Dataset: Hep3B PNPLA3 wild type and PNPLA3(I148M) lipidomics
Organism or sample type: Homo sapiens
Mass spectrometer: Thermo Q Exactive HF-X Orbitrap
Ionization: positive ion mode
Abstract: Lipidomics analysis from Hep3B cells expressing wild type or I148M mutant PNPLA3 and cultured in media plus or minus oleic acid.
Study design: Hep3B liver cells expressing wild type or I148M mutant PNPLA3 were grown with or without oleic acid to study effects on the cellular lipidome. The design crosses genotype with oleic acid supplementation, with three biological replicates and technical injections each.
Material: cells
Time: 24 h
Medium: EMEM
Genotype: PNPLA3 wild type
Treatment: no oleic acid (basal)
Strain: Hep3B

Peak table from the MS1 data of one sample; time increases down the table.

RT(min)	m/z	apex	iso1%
7.51	889.499	1.2e6	64
7.51	760.692	5.8e5	52
7.54	772.548	1.3e6	47
7.60	673.528	2.2e6	40
7.60	606.449	2.1e6	37
7.60	564.402	1.3e6	30
7.60	311.258	7.6e5	18
7.62	810.527	1.5e6	45
7.67	650.475	2.8e6	40
7.68	814.559	1.2e6	45
7.73	580.434	1.1e6	39
7.74	538.387	1.4e6	31
7.88	886.559	6.9e5	60
7.93	836.544	8.5e5	47
8.11	700.491	5.5e5	38
8.14	661.528	1.4e6	40
8.19	760.581	1.3e6	45
8.24	822.564	1.3e6	51
8.29	798.564	3.2e6	51
8.32	886.559	1.5e6	52
8.36	824.579	1.3e6	51
8.38	852.553	1.3e6	68
8.39	772.549	6.5e5	52
8.41	676.491	2.9e6	39
8.41	800.577	9.9e5	42
8.42	664.491	1.4e6	43
8.42	874.543	1.0e6	51
8.42	776.577	9.7e5	48
8.42	597.487	9.1e5	42
8.42	719.570	8.3e5	41
8.42	774.564	7.3e5	49
8.45	687.543	8.5e5	42
8.47	271.151	7.0e5	-
8.53	774.504	9.9e5	50
8.53	522.392	6.6e5	30
8.56	850.250	1.1e6	85
8.62	717.554	2.5e6	44
8.62	429.372	1.6e6	-
8.62	469.365	1.4e6	38
8.62	430.379	1.3e6	36
8.62	448.391	7.3e5	36
8.63	679.575	1.4e6	45
8.65	710.475	2.1e6	42
8.65	698.511	5.7e5	50
8.70	640.585	5.9e5	36
8.71	828.554	2.2e6	51
8.76	674.619	8.4e5	-
8.77	812.543	4.4e6	51
8.77	566.454	2.7e6	34
8.77	313.273	2.2e6	21
8.77	817.498	7.5e5	46
8.79	798.564	2.6e6	-
8.79	795.516	1.3e6	47
8.79	498.451	9.1e5	30
8.79	520.433	7.7e5	40
8.79	1169.715	5.5e5	54
8.80	657.592	5.1e6	51
8.80	1022.661	8.6e5	48
8.82	639.582	1.3e6	-
8.82	758.472	7.1e5	44
8.82	595.472	6.9e5	41
8.83	874.543	2.5e6	45
8.83	597.487	1.9e6	44
8.83	857.517	7.1e5	46
8.86	822.567	7.2e5	69
8.88	854.569	2.1e6	55
8.88	637.624	1.2e6	52
8.88	738.531	7.5e5	35
8.89	781.545	3.0e6	26
8.89	386.277	2.1e6	-
8.89	712.527	1.1e6	-
8.94	385.273	7.1e6	-
8.94	821.532	4.9e6	48
8.94	703.510	2.7e6	-
8.94	340.292	2.1e6	12
8.94	750.564	2.0e6	46
8.94	623.503	1.5e6	49
8.94	883.533	6.2e5	72
8.94	865.495	6.0e5	50
8.96	843.514	2.6e6	56
8.96	900.558	2.5e6	56
8.96	803.520	1.0e6	-
8.98	702.506	6.6e6	-
8.98	697.525	5.4e6	45
8.98	878.569	3.6e6	56
8.98	352.245	6.4e5	-
9.00	782.496	1.4e6	51
9.05	772.548	5.7e5	-
9.09	683.608	2.1e6	54
9.09	311.258	2.0e6	-
9.09	679.569	1.0e6	38
9.09	747.516	1.0e6	38
9.09	836.522	5.6e5	70
9.11	657.592	4.3e6	52
9.11	764.544	2.4e6	45
9.11	639.582	1.2e6	39
9.11	816.494	7.4e5	-
9.11	674.619	6.4e5	-
9.11	752.577	5.5e5	-
9.12	808.512	6.4e5	45
9.14	888.559	1.2e6	52
9.14	611.503	8.4e5	40
9.15	800.519	5.7e6	51
9.15	768.476	1.1e6	-
9.15	1456.036	6.4e5	103
9.17	706.479	2.1e6	37
9.17	730.529	1.1e6	-
9.17	836.463	7.5e5	-
9.18	690.506	3.4e6	-
9.18	722.542	2.1e6	-
9.18	689.495	7.2e5	47
9.18	1153.719	6.0e5	-
9.18	678.184	5.8e5	37
9.20	1356.005	1.6e6	57
9.20	864.574	9.6e5	48
9.20	814.559	6.2e5	59
9.21	716.463	3.1e6	34
9.21	739.513	1.2e6	-
9.21	637.624	1.1e6	-
9.21	1379.061	6.5e5	86
9.23	683.704	1.4e6	-
9.23	691.510	1.3e6	-
9.23	227.070	9.2e5	-
9.23	707.021	7.7e5	-
9.23	696.158	6.8e5	-
9.23	712.014	6.4e5	-
9.24	673.367	9.6e5	61
9.24	1413.990	6.9e5	-
9.26	800.579	1.5e6	-
9.26	801.592	9.1e5	61
9.27	750.566	1.7e6	-
9.27	758.473	1.7e6	33
9.27	595.472	1.3e6	57
9.27	788.517	1.1e6	-
9.27	663.640	5.6e5	-
9.29	826.535	5.2e6	57
9.29	822.568	9.8e5	-
9.29	842.508	7.7e5	59
9.29	857.575	6.7e5	-
9.29	848.587	5.7e5	-
9.30	824.579	2.9e6	47
9.30	659.512	9.6e5	-
9.30	636.459	9.0e5	-
9.32	1382.020	1.0e6	78
9.33	789.523	5.5e5	-
9.35	1408.036	1.5e6	99
9.35	794.493	1.1e6	55
9.35	1010.662	9.6e5	62
9.35	727.006	6.6e5	-
9.35	710.529	5.7e5	-
9.35	1508.067	5.6e5	149
9.36	634.479	1.6e6	44
9.36	704.616	1.0e6	-
9.36	841.578	7.8e5	-
9.36	704.408	6.3e5	-
9.38	742.477	3.1e6	46
9.38	704.449	3.0e6	43
9.38	748.554	1.9e6	50
9.38	704.429	9.7e5	-
9.38	840.573	8.6e5	-
9.38	715.510	7.2e5	68
9.38	704.860	6.4e5	-
9.38	1431.022	5.5e5	-
9.39	705.467	8.2e5	-
9.39	808.562	6.8e5	-
9.39	850.595	6.1e5	50
9.41	1243.752	1.0e6	58
9.41	942.581	8.5e5	-
9.41	862.478	6.8e5	74
9.42	883.532	6.8e6	55
9.42	784.488	2.6e6	56
9.42	905.515	2.1e6	53
9.42	1466.020	1.9e6	74
9.42	710.018	1.7e6	-
9.42	814.531	1.2e6	-
9.42	650.511	9.9e5	-
9.42	711.034	8.3e5	-
9.42	875.560	7.9e5	-
9.42	700.080	7.4e5	-
9.42	1645.033	6.8e5	96
9.42	1587.047	6.5e5	121
9.42	773.531	5.7e5	-
9.43	793.557	5.9e6	-
9.43	621.487	2.6e6	48
9.43	795.552	1.2e6	58
9.43	1516.038	6.2e5	120
9.45	790.556	1.4e6	-
9.47	812.523	1.7e6	68
9.47	874.556	1.4e6	-
9.47	724.492	1.0e6	50
9.47	748.515	7.3e5	-
9.47	704.180	6.4e5	-
9.47	816.574	5.5e5	-
9.48	649.518	7.1e6	44
9.48	880.584	4.1e6	60
9.48	704.464	1.8e6	-
9.48	521.456	1.0e6	-
9.48	760.632	6.8e5	-
9.48	698.556	6.0e5	-
9.49	662.475	6.3e6	38
